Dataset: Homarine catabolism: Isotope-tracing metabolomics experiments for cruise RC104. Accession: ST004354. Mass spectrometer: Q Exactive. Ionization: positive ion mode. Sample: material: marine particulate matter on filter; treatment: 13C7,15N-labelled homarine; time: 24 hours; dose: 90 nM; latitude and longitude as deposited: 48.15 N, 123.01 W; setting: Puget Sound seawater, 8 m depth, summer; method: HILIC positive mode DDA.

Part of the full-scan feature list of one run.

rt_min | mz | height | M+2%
17.92 | 172.9584 | 6.3e3 | -
17.92 | 374.8573 | 6.0e3 | -
17.94 | 202.9180 | 1.2e4 | -
17.94 | 165.1467 | 6.8e3 | -
17.94 | 193.1335 | 6.6e3 | -
17.94 | 450.9068 | 6.2e3 | -
17.94 | 208.1907 | 6.1e3 | -
17.94 | 87.0558 | 6.0e3 | -
17.99 | 125.0709 | 1.7e4 | -
17.99 | 102.5359 | 8.8e3 | -
17.99 | 160.9013 | 7.5e3 | -
18.01 | 286.2123 | 7.5e3 | -
18.01 | 220.8874 | 5.8e3 | -
18.04 | 318.1119 | 9.7e3 | -
18.04 | 219.9892 | 8.9e3 | -
18.04 | 83.0861 | 6.4e3 | -
18.04 | 235.9667 | 6.0e3 | -
18.06 | 375.1159 | 1.1e4 | -
18.06 | 147.0078 | 7.6e3 | -
18.06 | 197.1284 | 7.3e3 | -
18.06 | 146.9255 | 6.6e3 | -
18.06 | 221.0232 | 5.8e3 | -
18.08 | 170.0683 | 1.7e4 | -
18.08 | 384.4026 | 1.1e4 | -
18.08 | 250.8916 | 6.7e3 | -
18.08 | 298.9470 | 6.0e3 | -
18.08 | 166.0498 | 6.0e3 | -
18.10 | 148.9434 | 6.3e3 | -
18.10 | 73.0782 | 5.8e3 | -
18.13 | 281.9451 | 6.1e3 | -
18.15 | 277.9235 | 2.2e4 | -
18.15 | 239.9319 | 7.0e3 | -
18.15 | 187.1263 | 6.1e3 | -
18.17 | 110.0603 | 7.2e3 | -
18.17 | 213.2817 | 5.7e3 | -
18.20 | 214.9019 | 5.8e3 | -
18.22 | 161.0960 | 1.8e4 | -
18.25 | 222.1123 | 6.6e3 | -
18.25 | 156.9826 | 6.1e3 | -
18.26 | 231.9828 | 6.0e3 | -
18.31 | 219.9295 | 1.1e4 | -
18.31 | 101.0794 | 8.0e3 | -
18.31 | 303.9286 | 6.4e3 | -
18.33 | 87.0558 | 8.4e3 | -
18.33 | 141.9767 | 6.7e3 | -
18.33 | 165.1466 | 5.8e3 | -
18.36 | 220.1331 | 1.8e4 | -
18.36 | 125.0710 | 1.7e4 | -
18.36 | 327.9176 | 1.1e4 | -
18.36 | 109.1015 | 6.6e3 | -
18.36 | 168.0436 | 6.1e3 | -
18.36 | 312.2295 | 5.7e3 | -
18.38 | 88.0892 | 9.2e3 | -
18.38 | 204.9588 | 6.3e3 | -
18.38 | 102.0666 | 5.8e3 | -
18.41 | 358.2009 | 1.0e4 | -
18.41 | 218.9746 | 1.0e4 | -
18.41 | 73.0783 | 8.3e3 | -
18.41 | 99.1002 | 6.2e3 | -
18.43 | 229.1990 | 8.2e3 | -
18.43 | 172.9583 | 7.7e3 | -
18.43 | 184.1808 | 7.5e3 | -
18.43 | 340.9154 | 5.8e3 | -
18.43 | 124.0969 | 5.7e3 | -
18.43 | 252.9156 | 5.7e3 | -
18.45 | 165.0640 | 6.0e3 | -
18.48 | 181.0477 | 2.0e4 | -
18.48 | 88.0220 | 5.8e3 | -
18.48 | 362.8235 | 5.8e3 | -
18.50 | 161.9987 | 1.0e4 | -
18.50 | 142.9962 | 8.1e3 | -
18.50 | 208.1907 | 6.2e3 | -
18.52 | 343.8952 | 2.3e4 | -
18.52 | 138.9872 | 8.4e3 | -
18.52 | 102.0134 | 8.4e3 | -
18.52 | 136.9462 | 8.2e3 | -
18.52 | 184.0373 | 7.5e3 | -
18.52 | 181.1627 | 7.3e3 | -
18.52 | 374.9031 | 7.3e3 | -
18.55 | 419.9149 | 6.8e3 | -
18.55 | 197.1284 | 6.1e3 | -
18.55 | 214.9019 | 6.1e3 | -
18.57 | 195.9828 | 5.8e3 | -
18.59 | 158.1539 | 8.7e3 | -
18.59 | 206.9338 | 6.2e3 | -
18.62 | 130.0863 | 3.0e4 | -
18.62 | 190.0498 | 6.7e3 | -
18.62 | 191.0766 | 6.3e3 | -
18.62 | 198.1277 | 6.0e3 | -
18.64 | 147.1127 | 4.3e4 | -
18.64 | 253.9647 | 6.6e3 | -
18.67 | 128.0707 | 1.1e4 | -
18.67 | 172.9584 | 7.0e3 | -
18.67 | 308.9296 | 6.4e3 | -
18.67 | 129.9569 | 6.4e3 | -
18.69 | 84.0813 | 2.4e4 | -
18.69 | 237.0008 | 1.6e4 | -
18.71 | 76.0763 | 6.8e3 | -
18.71 | 162.1276 | 6.4e3 | -
18.71 | 125.0823 | 6.2e3 | -
18.76 | 252.1440 | 6.3e3 | -
18.76 | 303.9285 | 6.1e3 | -
18.78 | 196.9752 | 9.1e3 | -
18.78 | 148.9434 | 6.9e3 | -
18.78 | 229.0721 | 6.0e3 | -
18.80 | 228.9510 | 9.0e3 | -
18.80 | 232.1136 | 7.3e3 | -
18.83 | 187.1076 | 3.9e4 | -
18.83 | 375.9253 | 7.3e3 | -
18.83 | 339.8696 | 6.9e3 | -
18.85 | 243.2066 | 8.0e3 | -
18.88 | 110.0603 | 8.2e3 | -
18.88 | 384.8142 | 8.0e3 | -
18.88 | 174.1237 | 7.3e3 | -
18.90 | 83.0861 | 7.7e3 | -
18.90 | 149.1172 | 7.1e3 | -
18.90 | 193.1335 | 7.0e3 | -
18.90 | 141.1134 | 5.8e3 | -
18.92 | 99.0921 | 7.6e3 | -
18.92 | 168.0436 | 7.2e3 | -
18.92 | 167.1066 | 6.3e3 | -
18.92 | 182.0774 | 6.1e3 | -
18.94 | 77.0392 | 1.0e4 | -
18.94 | 117.1024 | 8.4e3 | -
18.94 | 102.0666 | 7.0e3 | -
18.94 | 342.8615 | 6.3e3 | -
18.94 | 73.0782 | 6.0e3 | -
18.94 | 160.9013 | 5.9e3 | -
18.97 | 378.9048 | 7.6e3 | -
18.97 | 361.8932 | 7.0e3 | -
18.97 | 374.8574 | 6.7e3 | -
18.97 | 399.0270 | 6.4e3 | -
18.97 | 224.0139 | 6.1e3 | -
18.99 | 320.9107 | 1.1e4 | -
18.99 | 163.0293 | 7.2e3 | -
18.99 | 214.9018 | 7.1e3 | -
18.99 | 204.9129 | 6.5e3 | -
19.01 | 248.9405 | 8.9e3 | -
19.01 | 197.1284 | 6.6e3 | -
19.04 | 252.8709 | 1.2e4 | -
19.04 | 175.9523 | 5.9e3 | -
19.06 | 521.3581 | 8.5e3 | -
19.08 | 262.9094 | 5.8e3 | -
19.11 | 164.9300 | 8.7e3 | -
19.11 | 340.9155 | 8.4e3 | -
19.11 | 412.8301 | 8.1e3 | -
19.11 | 236.8934 | 7.6e3 | -
19.11 | 392.8552 | 6.6e3 | -
19.11 | 213.2816 | 6.0e3 | -
19.13 | 305.9402 | 8.7e3 | -
19.13 | 374.8832 | 6.4e3 | -
19.15 | 184.9199 | 9.1e3 | -
19.15 | 142.1226 | 8.4e3 | -
19.15 | 244.1906 | 6.6e3 | -
19.15 | 198.1277 | 6.5e3 | -
19.15 | 125.0446 | 6.5e3 | -
19.15 | 222.1123 | 6.4e3 | -
19.18 | 308.9295 | 6.8e3 | -
19.18 | 82.5376 | 6.5e3 | -
19.18 | 199.1886 | 5.7e3 | -
19.20 | 102.5358 | 8.0e3 | -
19.20 | 187.1263 | 6.6e3 | -
19.23 | 219.9892 | 6.3e3 | -
19.25 | 167.0471 | 8.1e3 | -
19.25 | 315.9207 | 6.8e3 | -
19.27 | 216.0962 | 2.6e4 | -
19.27 | 73.0783 | 7.3e3 | -
19.27 | 274.9359 | 6.8e3 | -
19.27 | 134.0964 | 6.4e3 | -
19.27 | 229.0721 | 5.9e3 | -
19.29 | 142.9963 | 6.7e3 | -
19.32 | 387.8848 | 1.2e4 | -
19.32 | 340.9037 | 6.5e3 | -
19.34 | 378.9048 | 7.7e3 | -
19.36 | 125.0710 | 1.9e4 | -
19.36 | 168.0437 | 7.1e3 | -
19.39 | 304.9017 | 7.7e3 | -
19.39 | 392.8552 | 7.3e3 | -
19.39 | 236.8934 | 6.4e3 | -
19.39 | 250.8915 | 5.8e3 | -
19.41 | 178.1226 | 8.0e3 | -
19.41 | 271.9309 | 6.6e3 | -
19.46 | 163.0293 | 5.8e3 | -
19.50 | 127.0979 | 2.3e4 | -
19.50 | 176.1159 | 9.1e3 | -
19.50 | 104.1073 | 6.4e3 | -
19.50 | 259.9629 | 5.8e3 | -
19.52 | 355.3678 | 7.7e3 | -
19.52 | 150.0267 | 7.4e3 | -
19.52 | 252.1440 | 6.6e3 | -
19.55 | 116.1265 | 2.7e4 | -
19.55 | 184.1808 | 6.6e3 | -
19.55 | 239.9319 | 6.1e3 | -
19.55 | 234.1151 | 6.1e3 | -
19.55 | 183.0270 | 6.0e3 | -
19.57 | 172.9584 | 6.8e3 | -
19.57 | 83.0861 | 5.9e3 | -
19.59 | 176.1222 | 2.3e4 | -
19.59 | 130.0975 | 1.8e4 | -
19.59 | 184.0373 | 7.8e3 | -
